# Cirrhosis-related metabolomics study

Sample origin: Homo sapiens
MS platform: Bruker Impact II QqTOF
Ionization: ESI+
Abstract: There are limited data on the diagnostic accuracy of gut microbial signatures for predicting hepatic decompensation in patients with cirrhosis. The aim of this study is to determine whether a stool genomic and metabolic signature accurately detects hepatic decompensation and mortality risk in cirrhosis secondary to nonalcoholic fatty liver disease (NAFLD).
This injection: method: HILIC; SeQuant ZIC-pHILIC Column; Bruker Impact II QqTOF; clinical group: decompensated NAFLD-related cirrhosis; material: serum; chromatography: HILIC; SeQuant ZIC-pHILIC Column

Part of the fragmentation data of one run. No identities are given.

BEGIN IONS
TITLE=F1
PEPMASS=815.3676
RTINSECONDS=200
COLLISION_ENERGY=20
89.0590 100
101.0594 32
101.0952 27
103.0748 41
133.0864 56
147.1012 40
177.1112 37
191.1264 25
315.1341 89
316.1346 25
333.1444 56
583.2578 22
END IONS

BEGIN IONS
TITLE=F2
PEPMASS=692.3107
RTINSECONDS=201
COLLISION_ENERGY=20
89.0597 100
101.0595 16
103.0751 51
117.0908 15
133.0847 57
147.1008 42
177.1119 15
191.1271 25
333.1440 33
END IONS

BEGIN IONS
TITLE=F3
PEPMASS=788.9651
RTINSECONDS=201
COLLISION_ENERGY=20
73.0644 23
85.0650 25
87.0799 25
89.0592 100
101.0590 20
103.0751 67
115.1118 22
133.0850 82
145.1216 26
147.1002 27
159.1381 19
177.1120 20
191.1263 47
205.1415 23
333.1445 64
END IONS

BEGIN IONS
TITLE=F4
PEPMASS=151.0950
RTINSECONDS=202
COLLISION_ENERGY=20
89.0592 100
END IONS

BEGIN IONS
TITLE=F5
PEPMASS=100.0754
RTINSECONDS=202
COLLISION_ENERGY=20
100.0757 100
END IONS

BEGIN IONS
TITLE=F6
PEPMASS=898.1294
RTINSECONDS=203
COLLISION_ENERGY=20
87.0802 15
89.0591 16
103.0742 14
133.0850 24
333.1442 24
583.2539 100
584.2595 39
END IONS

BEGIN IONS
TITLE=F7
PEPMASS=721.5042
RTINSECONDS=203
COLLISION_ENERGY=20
85.0644 20
87.0441 20
87.0802 17
89.0592 100
101.0590 19
101.0957 21
103.0749 55
115.1105 16
131.1064 23
133.0854 78
147.1005 49
159.1375 17
161.1166 20
177.1104 18
191.1275 33
205.1424 17
333.1439 44
END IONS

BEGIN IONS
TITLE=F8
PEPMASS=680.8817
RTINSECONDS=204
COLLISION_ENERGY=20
89.0593 100
103.0748 53
133.0851 71
147.1012 38
177.1087 17
191.1267 30
333.1432 27
583.2546 67
584.2603 21
663.4542 39
END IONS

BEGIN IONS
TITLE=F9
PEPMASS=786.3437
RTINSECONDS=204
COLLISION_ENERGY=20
87.0796 20
89.0592 100
101.0592 28
101.0962 20
103.0756 42
115.1104 22
133.0859 66
147.1006 43
159.1361 20
177.1116 31
191.1274 38
205.1421 23
333.1437 69
END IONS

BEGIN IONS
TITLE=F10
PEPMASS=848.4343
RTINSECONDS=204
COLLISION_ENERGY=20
87.0435 8
87.0800 8
89.0595 29
103.0754 14
133.0851 13
145.1208 8
147.1010 10
177.1108 10
191.1272 8
333.1442 100
334.1470 20
575.5038 16
583.2531 10
848.4338 9
END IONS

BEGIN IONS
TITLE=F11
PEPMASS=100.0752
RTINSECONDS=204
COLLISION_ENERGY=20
82.0645 6
100.0755 100
END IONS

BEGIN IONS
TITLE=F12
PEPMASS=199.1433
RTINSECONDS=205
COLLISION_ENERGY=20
100.0755 100
101.0794 6
END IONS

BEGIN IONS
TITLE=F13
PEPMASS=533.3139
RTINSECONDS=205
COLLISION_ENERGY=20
100.0757 31
337.2514 15
462.2664 100
463.2710 26
464.2650 12
480.2780 38
481.2796 12
498.2891 31
499.2937 11
516.2991 47
517.3038 12
END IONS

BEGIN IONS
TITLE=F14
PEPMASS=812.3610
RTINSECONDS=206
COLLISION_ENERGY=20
87.0448 20
87.0807 19
89.0597 100
103.0745 35
129.0907 26
131.1057 19
133.0849 73
145.1207 19
147.1007 45
191.1258 28
315.1316 53
316.1342 25
333.1446 79
583.2575 41
END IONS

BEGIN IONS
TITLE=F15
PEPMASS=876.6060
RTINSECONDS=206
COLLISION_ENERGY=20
89.0594 46
103.0756 45
133.0858 41
147.1005 25
177.1117 24
191.1266 25
333.1441 49
583.2542 27
599.5044 29
601.5202 52
603.5329 100
604.5385 29
END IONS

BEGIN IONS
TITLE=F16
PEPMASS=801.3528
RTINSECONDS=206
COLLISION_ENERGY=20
87.0802 31
89.0592 100
101.0603 27
103.0757 61
129.0900 24
133.0852 53
147.1011 41
177.1107 28
191.1271 31
301.1172 75
333.1441 84
334.1455 25
583.2501 36
END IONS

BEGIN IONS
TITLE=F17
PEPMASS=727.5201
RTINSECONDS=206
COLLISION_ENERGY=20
87.0440 21
87.0801 18
89.0595 100
101.0600 16
101.0949 21
103.0749 51
133.0861 55
147.1004 38
177.1120 19
191.1265 20
205.1418 14
333.1435 42
END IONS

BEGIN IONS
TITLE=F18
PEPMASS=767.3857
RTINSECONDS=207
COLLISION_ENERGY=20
87.0801 7
89.0592 25
101.0594 5
101.0957 8
103.0758 11
117.0918 5
133.0853 24
145.1216 6
147.1006 12
177.1120 6
191.1255 10
333.1437 100
334.1463 19
583.2557 28
584.2575 11
END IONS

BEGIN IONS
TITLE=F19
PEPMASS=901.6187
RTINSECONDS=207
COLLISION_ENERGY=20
89.0587 38
103.0752 28
133.0853 45
333.1458 70
583.2564 68
585.2611 27
627.5357 100
628.5399 49
END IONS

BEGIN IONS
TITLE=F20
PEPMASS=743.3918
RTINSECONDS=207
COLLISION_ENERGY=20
87.0807 8
89.0597 53
101.0600 9
101.0968 15
103.0753 22
129.0908 10
133.0862 37
147.1008 17
177.1122 14
191.1276 18
205.1431 9
333.1450 100
334.1478 18
END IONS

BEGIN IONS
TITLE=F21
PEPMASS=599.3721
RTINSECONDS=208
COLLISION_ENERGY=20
100.0753 94
287.1360 9
464.2833 100
465.2843 26
482.2958 28
483.2967 10
500.3055 16
599.3751 14
END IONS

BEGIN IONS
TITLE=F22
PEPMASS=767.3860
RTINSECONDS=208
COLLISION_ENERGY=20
89.0593 20
101.0586 4
101.0952 4
103.0752 8
133.0854 14
147.1009 9
177.1108 9
191.1281 7
249.1673 4
333.1443 100
334.1461 13
583.2536 18
584.2541 9
END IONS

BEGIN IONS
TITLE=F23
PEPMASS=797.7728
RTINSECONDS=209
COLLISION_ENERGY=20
87.0433 15
87.0801 16
89.0590 45
103.0753 23
133.0857 31
145.1225 13
147.1010 27
159.1344 12
177.1127 14
191.1255 23
301.1154 38
333.1427 100
334.1469 17
583.2521 22
END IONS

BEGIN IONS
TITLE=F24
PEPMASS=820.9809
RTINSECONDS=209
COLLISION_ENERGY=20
87.0808 16
89.0595 49
103.0755 31
133.0854 32
147.1014 26
161.1156 16
177.1112 22
333.1439 49
583.2527 100
584.2574 38
END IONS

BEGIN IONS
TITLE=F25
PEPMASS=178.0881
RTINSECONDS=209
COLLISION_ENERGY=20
100.0754 100
101.0791 8
114.0912 5
118.0646 3
END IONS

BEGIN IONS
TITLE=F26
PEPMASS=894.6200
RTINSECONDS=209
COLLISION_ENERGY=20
89.0594 30
103.0743 28
333.1439 39
582.2475 19
583.2548 100
584.2546 40
END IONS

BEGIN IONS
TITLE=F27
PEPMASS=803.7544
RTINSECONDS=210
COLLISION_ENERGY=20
89.0601 100
101.0601 35
103.0758 42
133.0855 76
147.1024 26
191.1269 25
301.1145 30
333.1442 93
583.2536 33
END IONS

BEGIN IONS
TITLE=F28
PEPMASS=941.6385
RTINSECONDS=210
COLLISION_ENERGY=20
89.0593 63
103.0756 50
133.0855 46
333.1428 73
583.2538 100
584.2601 60
END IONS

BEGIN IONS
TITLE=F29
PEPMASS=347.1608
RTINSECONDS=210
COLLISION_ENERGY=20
100.0756 39
273.1201 64
315.1336 71
347.1591 100
END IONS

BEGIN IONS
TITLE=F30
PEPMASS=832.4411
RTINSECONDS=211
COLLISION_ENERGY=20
89.0591 3
103.0748 2
133.0852 2
315.1344 1
333.1438 100
334.1471 17
335.1509 4
583.2565 4
584.2564 1
832.4384 8
END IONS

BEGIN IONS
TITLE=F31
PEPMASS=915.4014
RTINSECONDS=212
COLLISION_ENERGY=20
89.0584 2
133.0853 3
333.1439 3
583.2546 100
584.2590 37
585.2606 8
915.3942 3
END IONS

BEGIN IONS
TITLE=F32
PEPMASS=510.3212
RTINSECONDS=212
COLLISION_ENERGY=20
100.0755 100
END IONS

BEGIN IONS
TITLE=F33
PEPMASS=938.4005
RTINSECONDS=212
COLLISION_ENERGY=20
333.1458 57
464.2792 100
465.2841 50
577.5172 44
583.2562 61
END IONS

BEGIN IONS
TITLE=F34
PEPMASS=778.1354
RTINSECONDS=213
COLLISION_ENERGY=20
87.0799 28
89.0595 100
101.0956 31
103.0749 30
129.0927 24
133.0850 60
177.1124 25
191.1275 27
333.1432 86
583.2573 48
END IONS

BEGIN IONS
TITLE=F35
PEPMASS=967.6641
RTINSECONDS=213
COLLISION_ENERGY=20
89.0588 47
333.1458 61
500.3032 45
583.2558 100
END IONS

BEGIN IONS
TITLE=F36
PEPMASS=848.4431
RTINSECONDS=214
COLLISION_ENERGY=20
89.0595 4
103.0757 6
133.0846 4
147.1006 4
333.1441 100
334.1473 21
335.1513 5
575.5079 7
583.2592 9
848.4335 10
END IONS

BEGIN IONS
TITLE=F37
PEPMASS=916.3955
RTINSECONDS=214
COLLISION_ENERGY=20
89.0594 3
133.0843 2
333.1441 3
583.2537 100
584.2579 35
585.2589 7
END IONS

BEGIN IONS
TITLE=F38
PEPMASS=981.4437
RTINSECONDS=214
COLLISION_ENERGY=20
333.1451 39
583.2526 100
584.2592 50
END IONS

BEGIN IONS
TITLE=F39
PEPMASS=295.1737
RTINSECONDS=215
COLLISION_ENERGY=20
103.0388 100
END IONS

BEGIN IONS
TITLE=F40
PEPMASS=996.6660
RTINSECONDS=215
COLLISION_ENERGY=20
333.1429 54
334.1469 13
464.2824 83
465.2823 24
482.2923 90
483.2980 34
500.3033 69
501.3078 16
583.2531 100
584.2563 37
585.2581 12
END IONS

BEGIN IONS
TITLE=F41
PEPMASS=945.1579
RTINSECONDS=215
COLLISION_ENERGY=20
89.0606 34
133.0865 39
333.1469 51
583.2581 100
584.2587 39
END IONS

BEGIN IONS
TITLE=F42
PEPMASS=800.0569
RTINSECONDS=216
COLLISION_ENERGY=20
89.0594 82
101.0969 25
103.0746 31
133.0849 44
145.1215 20
147.1008 31
177.1133 26
191.1273 25
301.1178 61
333.1422 100
334.1462 26
583.2530 44
584.2606 21
END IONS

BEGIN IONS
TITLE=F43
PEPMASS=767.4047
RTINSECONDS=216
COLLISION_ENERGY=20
87.0423 3
89.0596 13
103.0756 8
133.0855 10
147.1004 4
161.1167 3
177.1110 4
191.1255 5
333.1434 100
334.1471 15
583.2542 24
584.2568 9
END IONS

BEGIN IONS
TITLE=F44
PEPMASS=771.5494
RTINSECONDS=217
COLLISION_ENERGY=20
89.0594 43
101.0596 8
101.0965 8
103.0751 26
117.0897 8
133.0861 29
147.1006 13
177.1113 10
191.1261 8
333.1437 100
334.1461 32
583.2534 42
584.2554 17
END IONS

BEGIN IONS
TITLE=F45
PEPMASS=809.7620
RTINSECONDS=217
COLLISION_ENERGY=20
87.0807 32
89.0595 90
101.0593 26
103.0753 51
117.0901 28
131.1062 26
133.0862 61
147.1003 28
177.1111 35
315.1292 29
333.1425 100
583.2555 99
584.2574 35
END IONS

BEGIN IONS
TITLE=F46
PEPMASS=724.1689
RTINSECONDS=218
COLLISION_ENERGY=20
87.0803 26
89.0597 100
103.0755 68
133.0848 99
147.1014 44
177.1115 44
191.1263 31
333.1431 87
END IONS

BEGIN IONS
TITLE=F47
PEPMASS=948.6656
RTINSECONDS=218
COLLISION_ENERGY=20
89.0596 78
133.0860 88
480.2803 66
498.2883 54
516.2967 55
583.2480 100
584.2650 58
END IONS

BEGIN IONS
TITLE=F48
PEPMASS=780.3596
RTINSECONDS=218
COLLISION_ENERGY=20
89.0595 100
101.0960 18
103.0749 63
115.1112 18
117.0912 24
133.0858 62
147.1005 31
159.1376 18
177.1123 19
191.1271 26
205.1423 22
333.1450 53
583.2561 66
584.2614 19
778.5345 19
END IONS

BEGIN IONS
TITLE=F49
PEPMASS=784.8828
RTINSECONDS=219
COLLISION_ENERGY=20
73.0286 23
89.0594 100
103.0755 48
115.1116 21
133.0855 59
147.1004 26
177.1111 37
191.1253 26
333.1443 80
583.2520 27
584.2596 19
END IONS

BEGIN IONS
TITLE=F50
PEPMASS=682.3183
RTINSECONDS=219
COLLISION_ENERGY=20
89.0593 16
103.0754 10
133.0855 14
147.1005 6
191.1280 5
333.1448 4
583.2543 100
584.2596 33
585.2648 9
663.4495 6
END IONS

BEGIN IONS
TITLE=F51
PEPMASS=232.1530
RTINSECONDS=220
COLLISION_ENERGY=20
214.1426 100
END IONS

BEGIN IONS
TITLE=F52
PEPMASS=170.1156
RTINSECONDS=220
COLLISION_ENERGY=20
100.0747 100
END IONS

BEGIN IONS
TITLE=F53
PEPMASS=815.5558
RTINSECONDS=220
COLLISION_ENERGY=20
87.0802 16
89.0598 47
101.0594 16
101.0955 20
103.0758 32
133.0853 59
147.1010 32
191.1259 17
301.1188 20
315.1338 39
333.1445 77
583.2568 100
584.2562 38
END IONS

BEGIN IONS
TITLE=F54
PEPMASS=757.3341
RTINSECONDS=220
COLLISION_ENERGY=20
87.0435 14
89.0595 100
101.0595 16
101.0956 18
103.0763 61
117.0909 15
133.0857 74
145.1223 17
147.1012 25
159.1368 14
177.1120 20
191.1276 27
333.1441 16
END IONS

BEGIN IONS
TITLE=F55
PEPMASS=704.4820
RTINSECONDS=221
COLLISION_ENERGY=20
87.0800 23
89.0593 100
101.0597 20
101.0966 14
103.0751 46
115.1109 20
133.0850 47
147.1002 31
177.1114 22
191.1279 22
333.1432 18
END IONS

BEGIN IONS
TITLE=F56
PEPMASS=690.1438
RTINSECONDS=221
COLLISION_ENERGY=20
87.0434 18
87.0802 20
89.0600 100
101.0961 19
103.0755 57
133.0857 69
147.1005 36
177.1113 25
191.1257 25
333.1422 23
END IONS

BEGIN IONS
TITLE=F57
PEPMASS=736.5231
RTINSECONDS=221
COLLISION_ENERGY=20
87.0443 14
89.0599 100
101.0604 21
101.0965 15
103.0753 59
131.1058 14
133.0856 67
145.1205 16
147.1017 30
177.1114 21
191.1261 21
205.1423 15
238.0879 30
301.1189 24
333.1447 20
583.2540 30
734.4999 21
END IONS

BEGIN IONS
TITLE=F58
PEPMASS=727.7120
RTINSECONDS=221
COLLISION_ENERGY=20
73.0279 15
87.0427 14
87.0802 17
89.0594 100
101.0589 15
101.0968 14
103.0752 43
117.0911 17
131.1057 19
133.0856 55
147.1011 28
177.1103 23
191.1266 21
205.1426 14
333.1426 25
END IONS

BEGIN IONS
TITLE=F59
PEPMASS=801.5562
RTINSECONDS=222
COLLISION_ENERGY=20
87.0799 31
89.0594 100
101.0950 24
103.0754 47
133.0856 78
145.1217 20
147.1005 53
177.1113 26
191.1269 29
205.1430 19
301.1187 38
333.1442 35
583.2563 51
584.2581 20
END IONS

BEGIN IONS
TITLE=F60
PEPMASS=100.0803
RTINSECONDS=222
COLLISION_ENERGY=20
72.0443 19
72.0803 49
82.0649 100
END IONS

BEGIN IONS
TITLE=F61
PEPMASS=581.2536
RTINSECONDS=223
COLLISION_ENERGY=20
100.0767 3
251.1164 3
253.0969 24
254.0998 6
286.1306 3
295.1074 100
296.1109 20
297.1227 65
298.1269 11
299.1389 7
402.1836 3
463.2132 3
509.2198 3
522.2275 19
523.2305 10
524.2386 4
537.2516 25
538.2556 13
539.2606 5
563.2327 3
565.2449 3
566.2227 3
END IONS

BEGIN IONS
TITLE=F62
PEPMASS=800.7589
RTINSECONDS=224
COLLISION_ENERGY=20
87.0434 14
87.0804 19
89.0595 100
101.0595 14
101.0958 22
103.0756 48
115.1112 17
133.0853 62
145.1222 16
147.1005 34
159.1356 22
161.1154 17
177.1111 35
191.1285 19
205.1436 16
301.1171 19
333.1448 27
583.2571 38
584.2616 17
END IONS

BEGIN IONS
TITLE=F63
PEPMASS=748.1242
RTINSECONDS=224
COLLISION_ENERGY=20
73.0288 12
87.0437 20
87.0797 17
89.0598 100
101.0598 15
101.0967 23
103.0754 48
117.0911 13
129.0900 13
133.0854 56
145.1211 14
147.1010 43
159.1355 16
177.1109 22
191.1269 22
205.1420 21
333.1449 39
END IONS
